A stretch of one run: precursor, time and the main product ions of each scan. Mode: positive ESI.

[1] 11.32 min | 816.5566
[Peak: 259.098, Intensity: 0.18 / Peak: 277.107, Intensity: 0.14 / Peak: 305.103, Intensity: 0.26 / Peak: 323.113, Intensity: 0.52 / Peak: 647.378, Intensity: 0.13 / Peak: 756.535, Intensity: 0.16 / Peak: 759.503, Intensity: 0.27 / Peak: 813.558, Intensity: 0.25 / Peak: 814.555, Intensity: 0.32 / Peak: 816.560, Intensity: 1.00]

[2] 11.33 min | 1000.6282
[Peak: 352.200, Intensity: 0.06 / Peak: 398.197, Intensity: 0.10 / Peak: 416.206, Intensity: 0.12 / Peak: 426.192, Intensity: 0.07 / Peak: 444.199, Intensity: 0.15 / Peak: 940.614, Intensity: 0.12 / Peak: 941.626, Intensity: 0.15 / Peak: 942.649, Intensity: 0.06 / Peak: 996.669, Intensity: 0.07 / Peak: 1000.634, Intensity: 1.00]

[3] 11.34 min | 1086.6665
[Peak: 452.208, Intensity: 0.08 / Peak: 488.232, Intensity: 0.19 / Peak: 488.304, Intensity: 0.08 / Peak: 544.314, Intensity: 0.08 / Peak: 967.635, Intensity: 0.10 / Peak: 968.652, Intensity: 0.09 / Peak: 1026.652, Intensity: 0.14 / Peak: 1027.667, Intensity: 0.12 / Peak: 1084.698, Intensity: 0.08 / Peak: 1086.672, Intensity: 1.00]

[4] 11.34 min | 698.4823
[Peak: 267.088, Intensity: 0.13 / Peak: 459.321, Intensity: 0.11 / Peak: 589.383, Intensity: 0.34 / Peak: 590.375, Intensity: 0.11 / Peak: 636.490, Intensity: 0.13 / Peak: 696.016, Intensity: 0.23 / Peak: 696.509, Intensity: 0.16 / Peak: 696.556, Intensity: 0.11 / Peak: 696.622, Intensity: 0.16 / Peak: 698.484, Intensity: 1.00]

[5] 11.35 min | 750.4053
[Peak: 693.350, Intensity: 0.04 / Peak: 709.382, Intensity: 1.00 / Peak: 710.385, Intensity: 0.42 / Peak: 711.382, Intensity: 0.48 / Peak: 712.383, Intensity: 0.17 / Peak: 713.385, Intensity: 0.03]

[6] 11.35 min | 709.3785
[Peak: 280.159, Intensity: 0.12 / Peak: 418.263, Intensity: 0.14 / Peak: 482.272, Intensity: 0.19 / Peak: 483.280, Intensity: 0.17 / Peak: 557.476, Intensity: 0.18 / Peak: 594.395, Intensity: 0.16 / Peak: 705.521, Intensity: 0.12 / Peak: 706.525, Intensity: 1.00 / Peak: 707.525, Intensity: 0.92 / Peak: 709.383, Intensity: 0.33]

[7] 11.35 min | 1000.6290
[Peak: 380.187, Intensity: 0.05 / Peak: 398.195, Intensity: 0.07 / Peak: 426.190, Intensity: 0.06 / Peak: 444.201, Intensity: 0.15 / Peak: 940.609, Intensity: 0.13 / Peak: 941.620, Intensity: 0.09 / Peak: 942.631, Intensity: 0.05 / Peak: 943.631, Intensity: 0.05 / Peak: 997.678, Intensity: 0.06 / Peak: 1000.634, Intensity: 1.00]

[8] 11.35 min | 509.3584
[Peak: 131.084, Intensity: 0.07 / Peak: 187.146, Intensity: 0.07 / Peak: 257.192, Intensity: 0.09 / Peak: 270.892, Intensity: 0.07 / Peak: 272.257, Intensity: 0.07 / Peak: 324.203, Intensity: 0.08 / Peak: 397.233, Intensity: 0.18 / Peak: 469.328, Intensity: 0.13 / Peak: 470.328, Intensity: 0.07 / Peak: 509.359, Intensity: 1.00]

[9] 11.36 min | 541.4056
[Peak: 159.116, Intensity: 0.42 / Peak: 177.094, Intensity: 0.37 / Peak: 303.283, Intensity: 0.49 / Peak: 331.311, Intensity: 1.00 / Peak: 523.405, Intensity: 0.39 / Peak: 524.481, Intensity: 0.41 / Peak: 525.491, Intensity: 0.48 / Peak: 525.520, Intensity: 0.38 / Peak: 539.435, Intensity: 0.69 / Peak: 541.411, Intensity: 0.37]

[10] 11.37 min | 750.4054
[Peak: 693.351, Intensity: 0.04 / Peak: 709.381, Intensity: 1.00 / Peak: 710.384, Intensity: 0.36 / Peak: 711.381, Intensity: 0.46 / Peak: 712.383, Intensity: 0.15]

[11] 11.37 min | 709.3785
[Peak: 260.127, Intensity: 0.16 / Peak: 306.133, Intensity: 0.29 / Peak: 324.144, Intensity: 0.17 / Peak: 326.155, Intensity: 0.15 / Peak: 482.275, Intensity: 0.35 / Peak: 483.278, Intensity: 0.29 / Peak: 594.399, Intensity: 0.30 / Peak: 595.410, Intensity: 0.21 / Peak: 706.523, Intensity: 1.00 / Peak: 707.529, Intensity: 0.76]

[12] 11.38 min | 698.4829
[Peak: 119.086, Intensity: 0.11 / Peak: 265.071, Intensity: 0.13 / Peak: 285.116, Intensity: 0.11 / Peak: 459.313, Intensity: 0.10 / Peak: 589.377, Intensity: 0.41 / Peak: 696.012, Intensity: 0.26 / Peak: 696.429, Intensity: 0.12 / Peak: 696.513, Intensity: 0.15 / Peak: 696.610, Intensity: 0.22 / Peak: 698.483, Intensity: 1.00]

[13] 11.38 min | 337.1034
[Peak: 130.123, Intensity: 0.25 / Peak: 138.101, Intensity: 0.12 / Peak: 224.123, Intensity: 0.13 / Peak: 293.166, Intensity: 0.08 / Peak: 303.306, Intensity: 0.09 / Peak: 335.212, Intensity: 0.16 / Peak: 335.339, Intensity: 0.08 / Peak: 337.106, Intensity: 1.00]

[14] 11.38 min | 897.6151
[Peak: 362.156, Intensity: 0.11 / Peak: 364.177, Intensity: 0.22 / Peak: 365.189, Intensity: 0.12 / Peak: 421.196, Intensity: 0.15 / Peak: 421.255, Intensity: 0.21 / Peak: 443.220, Intensity: 0.12 / Peak: 733.497, Intensity: 0.12 / Peak: 839.579, Intensity: 0.14 / Peak: 840.564, Intensity: 0.19 / Peak: 897.617, Intensity: 1.00]

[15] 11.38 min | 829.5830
[Peak: 122.099, Intensity: 0.14 / Peak: 184.072, Intensity: 0.22 / Peak: 295.117, Intensity: 0.19 / Peak: 309.281, Intensity: 0.15 / Peak: 561.522, Intensity: 0.16 / Peak: 768.535, Intensity: 0.14 / Peak: 774.545, Intensity: 0.16 / Peak: 826.607, Intensity: 0.16 / Peak: 827.646, Intensity: 0.18 / Peak: 829.585, Intensity: 1.00]

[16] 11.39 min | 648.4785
[Peak: 190.124, Intensity: 0.31 / Peak: 245.118, Intensity: 0.19 / Peak: 286.145, Intensity: 0.47 / Peak: 304.153, Intensity: 0.17 / Peak: 332.221, Intensity: 0.12 / Peak: 347.176, Intensity: 0.20 / Peak: 378.226, Intensity: 0.42 / Peak: 406.223, Intensity: 0.24 / Peak: 441.292, Intensity: 0.16 / Peak: 648.479, Intensity: 1.00]

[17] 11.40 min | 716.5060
[Peak: 276.160, Intensity: 0.09 / Peak: 335.218, Intensity: 0.49 / Peak: 336.224, Intensity: 0.11 / Peak: 391.280, Intensity: 0.25 / Peak: 498.340, Intensity: 0.08 / Peak: 515.378, Intensity: 0.10 / Peak: 544.360, Intensity: 0.09 / Peak: 549.509, Intensity: 0.09 / Peak: 713.515, Intensity: 0.08 / Peak: 716.510, Intensity: 1.00]

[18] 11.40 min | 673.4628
[Peak: 223.055, Intensity: 0.08 / Peak: 330.172, Intensity: 0.08 / Peak: 337.087, Intensity: 0.09 / Peak: 449.218, Intensity: 0.13 / Peak: 561.335, Intensity: 0.38 / Peak: 562.349, Intensity: 0.09 / Peak: 563.342, Intensity: 0.10 / Peak: 670.457, Intensity: 0.09 / Peak: 671.483, Intensity: 0.09 / Peak: 673.466, Intensity: 1.00]

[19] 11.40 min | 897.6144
[Peak: 207.135, Intensity: 0.17 / Peak: 358.169, Intensity: 0.13 / Peak: 364.180, Intensity: 0.31 / Peak: 406.190, Intensity: 0.14 / Peak: 443.220, Intensity: 0.25 / Peak: 516.331, Intensity: 0.13 / Peak: 709.379, Intensity: 0.15 / Peak: 733.482, Intensity: 0.35 / Peak: 834.615, Intensity: 0.15 / Peak: 897.620, Intensity: 1.00]

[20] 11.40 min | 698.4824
[Peak: 152.057, Intensity: 0.19 / Peak: 297.115, Intensity: 0.11 / Peak: 635.433, Intensity: 0.16 / Peak: 694.471, Intensity: 0.13 / Peak: 695.446, Intensity: 0.42 / Peak: 696.009, Intensity: 0.21 / Peak: 696.463, Intensity: 0.13 / Peak: 696.524, Intensity: 0.25 / Peak: 696.623, Intensity: 0.18 / Peak: 698.486, Intensity: 1.00]

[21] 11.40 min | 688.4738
[Peak: 173.150, Intensity: 0.12 / Peak: 214.153, Intensity: 0.12 / Peak: 464.224, Intensity: 0.17 / Peak: 465.231, Intensity: 0.10 / Peak: 576.353, Intensity: 0.38 / Peak: 577.354, Intensity: 0.16 / Peak: 686.449, Intensity: 0.11 / Peak: 686.542, Intensity: 0.10 / Peak: 686.675, Intensity: 0.09 / Peak: 688.477, Intensity: 1.00]

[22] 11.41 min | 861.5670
[Peak: 402.197, Intensity: 0.11 / Peak: 448.196, Intensity: 0.12 / Peak: 577.297, Intensity: 0.10 / Peak: 689.418, Intensity: 0.10 / Peak: 732.441, Intensity: 0.09 / Peak: 801.550, Intensity: 0.08 / Peak: 858.591, Intensity: 0.13 / Peak: 859.562, Intensity: 0.16 / Peak: 859.598, Intensity: 0.33 / Peak: 861.568, Intensity: 1.00]

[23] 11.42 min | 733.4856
[Peak: 207.103, Intensity: 0.06 / Peak: 235.098, Intensity: 0.05 / Peak: 279.089, Intensity: 0.16 / Peak: 297.098, Intensity: 0.04 / Peak: 561.341, Intensity: 0.08 / Peak: 621.363, Intensity: 0.06 / Peak: 673.467, Intensity: 0.13 / Peak: 674.469, Intensity: 0.06 / Peak: 730.524, Intensity: 0.06 / Peak: 733.489, Intensity: 1.00]

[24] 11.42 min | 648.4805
[Peak: 190.123, Intensity: 0.25 / Peak: 226.123, Intensity: 0.06 / Peak: 245.114, Intensity: 0.09 / Peak: 286.145, Intensity: 0.27 / Peak: 291.116, Intensity: 0.06 / Peak: 304.155, Intensity: 0.10 / Peak: 332.223, Intensity: 0.07 / Peak: 378.230, Intensity: 0.15 / Peak: 406.224, Intensity: 0.11 / Peak: 648.484, Intensity: 1.00]

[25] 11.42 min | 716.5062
[Peak: 335.216, Intensity: 0.26 / Peak: 336.225, Intensity: 0.13 / Peak: 353.158, Intensity: 0.12 / Peak: 355.169, Intensity: 0.08 / Peak: 376.242, Intensity: 0.10 / Peak: 519.371, Intensity: 0.10 / Peak: 712.544, Intensity: 0.10 / Peak: 713.549, Intensity: 0.19 / Peak: 714.552, Intensity: 0.09 / Peak: 716.513, Intensity: 1.00]

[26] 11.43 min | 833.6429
[Peak: 122.096, Intensity: 0.18 / Peak: 184.072, Intensity: 0.09 / Peak: 295.115, Intensity: 0.10 / Peak: 378.192, Intensity: 0.08 / Peak: 774.545, Intensity: 0.16 / Peak: 811.628, Intensity: 0.08 / Peak: 829.574, Intensity: 0.22 / Peak: 830.585, Intensity: 0.18 / Peak: 831.576, Intensity: 0.21 / Peak: 833.645, Intensity: 1.00]

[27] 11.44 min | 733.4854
[Peak: 235.098, Intensity: 0.05 / Peak: 279.088, Intensity: 0.19 / Peak: 297.098, Intensity: 0.06 / Peak: 561.340, Intensity: 0.09 / Peak: 621.361, Intensity: 0.05 / Peak: 673.466, Intensity: 0.14 / Peak: 674.468, Intensity: 0.05 / Peak: 730.523, Intensity: 0.08 / Peak: 731.525, Intensity: 0.04 / Peak: 733.488, Intensity: 1.00]

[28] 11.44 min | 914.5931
[Peak: 326.175, Intensity: 0.04 / Peak: 360.181, Intensity: 0.06 / Peak: 378.191, Intensity: 0.04 / Peak: 400.175, Intensity: 0.05 / Peak: 418.186, Intensity: 0.10 / Peak: 419.186, Intensity: 0.04 / Peak: 854.572, Intensity: 0.09 / Peak: 855.584, Intensity: 0.05 / Peak: 856.588, Intensity: 0.07 / Peak: 914.597, Intensity: 1.00]

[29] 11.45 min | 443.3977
[Peak: 105.070, Intensity: 0.04 / Peak: 135.088, Intensity: 0.06 / Peak: 217.139, Intensity: 0.03 / Peak: 221.166, Intensity: 0.10 / Peak: 233.167, Intensity: 0.05 / Peak: 316.284, Intensity: 0.03 / Peak: 331.312, Intensity: 0.05 / Peak: 385.362, Intensity: 0.05 / Peak: 416.415, Intensity: 0.03 / Peak: 443.400, Intensity: 1.00]

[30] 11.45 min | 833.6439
[Peak: 122.097, Intensity: 0.11 / Peak: 334.164, Intensity: 0.11 / Peak: 378.187, Intensity: 0.07 / Peak: 718.444, Intensity: 0.07 / Peak: 770.556, Intensity: 0.08 / Peak: 774.552, Intensity: 0.09 / Peak: 829.568, Intensity: 0.23 / Peak: 830.576, Intensity: 0.70 / Peak: 831.578, Intensity: 0.41 / Peak: 833.648, Intensity: 1.00]

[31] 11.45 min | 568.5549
[Peak: 238.255, Intensity: 0.25 / Peak: 331.312, Intensity: 0.81 / Peak: 332.317, Intensity: 0.29 / Peak: 535.503, Intensity: 0.18 / Peak: 548.459, Intensity: 0.15 / Peak: 551.503, Intensity: 0.40 / Peak: 552.516, Intensity: 0.22 / Peak: 553.502, Intensity: 0.15 / Peak: 566.476, Intensity: 0.18 / Peak: 568.555, Intensity: 1.00]

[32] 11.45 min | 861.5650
[Peak: 146.117, Intensity: 0.13 / Peak: 402.198, Intensity: 0.13 / Peak: 448.201, Intensity: 0.13 / Peak: 577.296, Intensity: 0.15 / Peak: 689.424, Intensity: 0.19 / Peak: 801.548, Intensity: 0.25 / Peak: 857.693, Intensity: 0.12 / Peak: 858.611, Intensity: 0.20 / Peak: 859.598, Intensity: 0.25 / Peak: 861.565, Intensity: 1.00]

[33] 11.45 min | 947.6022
[Peak: 331.114, Intensity: 0.09 / Peak: 776.470, Intensity: 0.10 / Peak: 776.570, Intensity: 0.08 / Peak: 884.660, Intensity: 0.13 / Peak: 887.571, Intensity: 0.11 / Peak: 888.584, Intensity: 0.12 / Peak: 943.645, Intensity: 0.11 / Peak: 944.640, Intensity: 0.53 / Peak: 945.641, Intensity: 0.17 / Peak: 947.604, Intensity: 1.00]

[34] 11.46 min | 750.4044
[Peak: 688.510, Intensity: 0.04 / Peak: 693.348, Intensity: 0.04 / Peak: 709.381, Intensity: 1.00 / Peak: 710.385, Intensity: 0.38 / Peak: 711.382, Intensity: 0.44 / Peak: 712.383, Intensity: 0.16 / Peak: 748.534, Intensity: 0.16]

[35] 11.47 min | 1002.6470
[Peak: 404.211, Intensity: 0.11 / Peak: 407.173, Intensity: 0.09 / Peak: 426.190, Intensity: 0.09 / Peak: 444.202, Intensity: 0.09 / Peak: 940.617, Intensity: 0.10 / Peak: 941.645, Intensity: 0.09 / Peak: 942.640, Intensity: 0.13 / Peak: 998.693, Intensity: 0.10 / Peak: 1000.633, Intensity: 0.39 / Peak: 1002.648, Intensity: 1.00]

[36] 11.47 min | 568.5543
[Peak: 145.101, Intensity: 0.13 / Peak: 238.252, Intensity: 0.14 / Peak: 331.310, Intensity: 1.00 / Peak: 332.315, Intensity: 0.20 / Peak: 377.257, Intensity: 0.15 / Peak: 535.496, Intensity: 0.42 / Peak: 549.458, Intensity: 0.18 / Peak: 551.491, Intensity: 0.32 / Peak: 552.509, Intensity: 0.25 / Peak: 568.557, Intensity: 0.97]

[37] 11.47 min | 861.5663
[Peak: 245.077, Intensity: 0.09 / Peak: 448.199, Intensity: 0.11 / Peak: 689.424, Intensity: 0.22 / Peak: 749.443, Intensity: 0.11 / Peak: 801.548, Intensity: 0.22 / Peak: 802.554, Intensity: 0.12 / Peak: 858.597, Intensity: 0.22 / Peak: 859.612, Intensity: 0.13 / Peak: 859.685, Intensity: 0.12 / Peak: 861.564, Intensity: 1.00]

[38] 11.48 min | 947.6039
[Peak: 377.126, Intensity: 0.07 / Peak: 775.457, Intensity: 0.08 / Peak: 827.576, Intensity: 0.08 / Peak: 887.585, Intensity: 0.15 / Peak: 888.598, Intensity: 0.15 / Peak: 943.627, Intensity: 0.11 / Peak: 944.637, Intensity: 0.29 / Peak: 945.643, Intensity: 0.21 / Peak: 945.765, Intensity: 0.07 / Peak: 947.605, Intensity: 1.00]

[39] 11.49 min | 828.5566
[Peak: 295.118, Intensity: 0.06 / Peak: 334.167, Intensity: 0.12 / Peak: 374.159, Intensity: 0.10 / Peak: 656.413, Intensity: 0.07 / Peak: 716.437, Intensity: 0.06 / Peak: 718.447, Intensity: 0.06 / Peak: 768.540, Intensity: 0.13 / Peak: 769.538, Intensity: 0.09 / Peak: 770.553, Intensity: 0.08 / Peak: 828.561, Intensity: 1.00]

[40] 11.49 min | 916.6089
[Peak: 314.175, Intensity: 0.06 / Peak: 321.135, Intensity: 0.09 / Peak: 332.187, Intensity: 0.06 / Peak: 360.182, Intensity: 0.09 / Peak: 378.192, Intensity: 0.10 / Peak: 855.587, Intensity: 0.07 / Peak: 856.591, Intensity: 0.10 / Peak: 857.592, Intensity: 0.07 / Peak: 914.598, Intensity: 0.39 / Peak: 916.614, Intensity: 1.00]

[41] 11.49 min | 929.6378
[Peak: 217.104, Intensity: 0.09 / Peak: 349.175, Intensity: 0.07 / Peak: 461.309, Intensity: 0.05 / Peak: 563.368, Intensity: 0.05 / Peak: 757.493, Intensity: 0.05 / Peak: 810.605, Intensity: 0.05 / Peak: 869.622, Intensity: 0.23 / Peak: 870.619, Intensity: 0.13 / Peak: 871.642, Intensity: 0.06 / Peak: 929.642, Intensity: 1.00]

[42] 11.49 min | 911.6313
[Peak: 314.177, Intensity: 0.48 / Peak: 332.186, Intensity: 0.66 / Peak: 354.173, Intensity: 0.40 / Peak: 360.181, Intensity: 0.38 / Peak: 378.194, Intensity: 0.56 / Peak: 418.187, Intensity: 0.46 / Peak: 572.391, Intensity: 0.40 / Peak: 854.573, Intensity: 0.54 / Peak: 856.590, Intensity: 0.67 / Peak: 911.638, Intensity: 1.00]

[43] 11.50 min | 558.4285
[Peak: 300.237, Intensity: 0.14 / Peak: 538.502, Intensity: 0.27 / Peak: 554.399, Intensity: 0.17 / Peak: 555.392, Intensity: 1.00 / Peak: 555.486, Intensity: 0.14 / Peak: 555.560, Intensity: 0.35 / Peak: 556.395, Intensity: 0.55 / Peak: 556.517, Intensity: 0.27 / Peak: 556.563, Intensity: 0.16 / Peak: 558.429, Intensity: 0.26]

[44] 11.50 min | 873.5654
[Peak: 313.142, Intensity: 0.10 / Peak: 331.154, Intensity: 0.14 / Peak: 345.330, Intensity: 0.12 / Peak: 359.153, Intensity: 0.16 / Peak: 377.164, Intensity: 0.10 / Peak: 813.553, Intensity: 0.13 / Peak: 870.552, Intensity: 0.10 / Peak: 871.608, Intensity: 0.10 / Peak: 871.698, Intensity: 0.13 / Peak: 873.571, Intensity: 1.00]

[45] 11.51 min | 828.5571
[Peak: 277.109, Intensity: 0.07 / Peak: 295.120, Intensity: 0.08 / Peak: 334.167, Intensity: 0.17 / Peak: 374.162, Intensity: 0.17 / Peak: 656.416, Intensity: 0.07 / Peak: 768.536, Intensity: 0.17 / Peak: 769.539, Intensity: 0.09 / Peak: 770.553, Intensity: 0.16 / Peak: 771.556, Intensity: 0.09 / Peak: 828.560, Intensity: 1.00]

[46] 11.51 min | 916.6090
[Peak: 321.135, Intensity: 0.08 / Peak: 332.183, Intensity: 0.06 / Peak: 342.169, Intensity: 0.06 / Peak: 360.180, Intensity: 0.12 / Peak: 378.192, Intensity: 0.14 / Peak: 854.574, Intensity: 0.06 / Peak: 856.586, Intensity: 0.09 / Peak: 857.598, Intensity: 0.12 / Peak: 914.595, Intensity: 0.45 / Peak: 916.615, Intensity: 1.00]

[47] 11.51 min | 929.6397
[Peak: 122.099, Intensity: 0.07 / Peak: 332.144, Intensity: 0.07 / Peak: 349.178, Intensity: 0.08 / Peak: 367.190, Intensity: 0.06 / Peak: 451.243, Intensity: 0.07 / Peak: 847.640, Intensity: 0.09 / Peak: 848.639, Intensity: 0.09 / Peak: 869.621, Intensity: 0.39 / Peak: 870.627, Intensity: 0.14 / Peak: 929.641, Intensity: 1.00]

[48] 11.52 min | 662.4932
[Peak: 336.178, Intensity: 0.06 / Peak: 337.163, Intensity: 0.06 / Peak: 420.237, Intensity: 0.05 / Peak: 420.307, Intensity: 0.20 / Peak: 421.308, Intensity: 0.05 / Peak: 550.372, Intensity: 0.18 / Peak: 551.372, Intensity: 0.08 / Peak: 659.457, Intensity: 0.05 / Peak: 660.529, Intensity: 0.06 / Peak: 662.497, Intensity: 1.00]

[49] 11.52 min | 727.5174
[Peak: 248.133, Intensity: 0.15 / Peak: 279.087, Intensity: 0.54 / Peak: 294.135, Intensity: 1.00 / Peak: 295.138, Intensity: 0.17 / Peak: 297.097, Intensity: 0.21 / Peak: 391.283, Intensity: 0.36 / Peak: 477.320, Intensity: 0.42 / Peak: 539.357, Intensity: 0.15 / Peak: 651.480, Intensity: 0.16 / Peak: 727.519, Intensity: 0.59]

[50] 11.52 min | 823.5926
[Peak: 288.159, Intensity: 0.32 / Peak: 306.171, Intensity: 0.35 / Peak: 334.166, Intensity: 0.71 / Peak: 374.163, Intensity: 0.70 / Peak: 477.317, Intensity: 1.00 / Peak: 486.361, Intensity: 0.64 / Peak: 656.410, Intensity: 0.50 / Peak: 768.536, Intensity: 0.86 / Peak: 821.541, Intensity: 0.58 / Peak: 823.585, Intensity: 0.49]

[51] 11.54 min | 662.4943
[Peak: 336.173, Intensity: 0.06 / Peak: 337.165, Intensity: 0.04 / Peak: 420.307, Intensity: 0.09 / Peak: 421.309, Intensity: 0.05 / Peak: 448.298, Intensity: 0.05 / Peak: 550.370, Intensity: 0.13 / Peak: 551.372, Intensity: 0.08 / Peak: 659.462, Intensity: 0.05 / Peak: 659.511, Intensity: 0.04 / Peak: 662.496, Intensity: 1.00]

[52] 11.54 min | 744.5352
[Peak: 207.138, Intensity: 0.08 / Peak: 251.091, Intensity: 0.09 / Peak: 577.544, Intensity: 0.06 / Peak: 630.397, Intensity: 0.10 / Peak: 632.415, Intensity: 0.19 / Peak: 633.415, Intensity: 0.06 / Peak: 634.416, Intensity: 0.06 / Peak: 709.381, Intensity: 0.18 / Peak: 742.523, Intensity: 0.49 / Peak: 744.538, Intensity: 1.00]

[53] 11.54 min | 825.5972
[Peak: 288.160, Intensity: 0.37 / Peak: 306.171, Intensity: 0.40 / Peak: 334.166, Intensity: 0.82 / Peak: 374.161, Intensity: 0.42 / Peak: 656.411, Intensity: 0.32 / Peak: 658.425, Intensity: 0.32 / Peak: 718.450, Intensity: 0.32 / Peak: 768.537, Intensity: 1.00 / Peak: 770.553, Intensity: 0.57 / Peak: 825.597, Intensity: 0.77]

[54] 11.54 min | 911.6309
[Peak: 314.175, Intensity: 0.31 / Peak: 378.193, Intensity: 0.20 / Peak: 415.224, Intensity: 0.26 / Peak: 418.179, Intensity: 0.28 / Peak: 477.318, Intensity: 0.18 / Peak: 747.499, Intensity: 0.21 / Peak: 851.611, Intensity: 0.19 / Peak: 855.583, Intensity: 0.25 / Peak: 856.588, Intensity: 0.41 / Peak: 911.631, Intensity: 1.00]

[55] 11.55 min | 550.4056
[Peak: 180.099, Intensity: 0.49 / Peak: 181.113, Intensity: 0.21 / Peak: 296.304, Intensity: 0.18 / Peak: 298.347, Intensity: 0.35 / Peak: 313.182, Intensity: 0.30 / Peak: 455.377, Intensity: 0.21 / Peak: 533.480, Intensity: 0.20 / Peak: 535.463, Intensity: 0.55 / Peak: 547.456, Intensity: 0.43 / Peak: 550.409, Intensity: 1.00]

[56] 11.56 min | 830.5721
[Peak: 288.160, Intensity: 0.07 / Peak: 295.118, Intensity: 0.12 / Peak: 306.172, Intensity: 0.06 / Peak: 334.166, Intensity: 0.16 / Peak: 658.430, Intensity: 0.07 / Peak: 768.539, Intensity: 0.06 / Peak: 770.556, Intensity: 0.16 / Peak: 771.559, Intensity: 0.07 / Peak: 828.560, Intensity: 0.26 / Peak: 830.576, Intensity: 1.00]

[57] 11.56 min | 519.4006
[Peak: 212.237, Intensity: 0.03 / Peak: 237.146, Intensity: 0.10 / Peak: 305.298, Intensity: 0.03 / Peak: 439.376, Intensity: 0.03 / Peak: 515.536, Intensity: 0.02 / Peak: 516.392, Intensity: 0.04 / Peak: 516.534, Intensity: 0.08 / Peak: 517.371, Intensity: 0.11 / Peak: 517.530, Intensity: 0.03 / Peak: 519.403, Intensity: 1.00]

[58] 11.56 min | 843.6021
[Peak: 122.104, Intensity: 0.07 / Peak: 217.106, Intensity: 0.07 / Peak: 323.161, Intensity: 0.17 / Peak: 435.283, Intensity: 0.08 / Peak: 649.474, Intensity: 0.09 / Peak: 671.457, Intensity: 0.08 / Peak: 761.605, Intensity: 0.10 / Peak: 783.582, Intensity: 0.23 / Peak: 784.589, Intensity: 0.17 / Peak: 843.608, Intensity: 1.00]

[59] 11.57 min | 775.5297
[Peak: 533.277, Intensity: 0.08 / Peak: 551.286, Intensity: 0.06 / Peak: 604.406, Intensity: 0.05 / Peak: 645.385, Intensity: 0.06 / Peak: 663.409, Intensity: 0.14 / Peak: 664.410, Intensity: 0.08 / Peak: 772.642, Intensity: 0.06 / Peak: 773.507, Intensity: 0.06 / Peak: 773.593, Intensity: 0.08 / Peak: 775.532, Intensity: 1.00]

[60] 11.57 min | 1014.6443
[Peak: 352.194, Intensity: 0.05 / Peak: 370.205, Intensity: 0.05 / Peak: 398.197, Intensity: 0.07 / Peak: 416.208, Intensity: 0.12 / Peak: 476.229, Intensity: 0.05 / Peak: 954.633, Intensity: 0.14 / Peak: 955.639, Intensity: 0.09 / Peak: 957.654, Intensity: 0.05 / Peak: 1011.688, Intensity: 0.07 / Peak: 1014.649, Intensity: 1.00]

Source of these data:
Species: Tunicata
Instrument: Bruker Maxis qTOF
Preparation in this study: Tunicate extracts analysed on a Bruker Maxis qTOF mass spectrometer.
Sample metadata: setting: South Africa marine collection; method: Bruker Maxis qTOF; material: tunicate extract
Dataset: South African Tunicate Collection
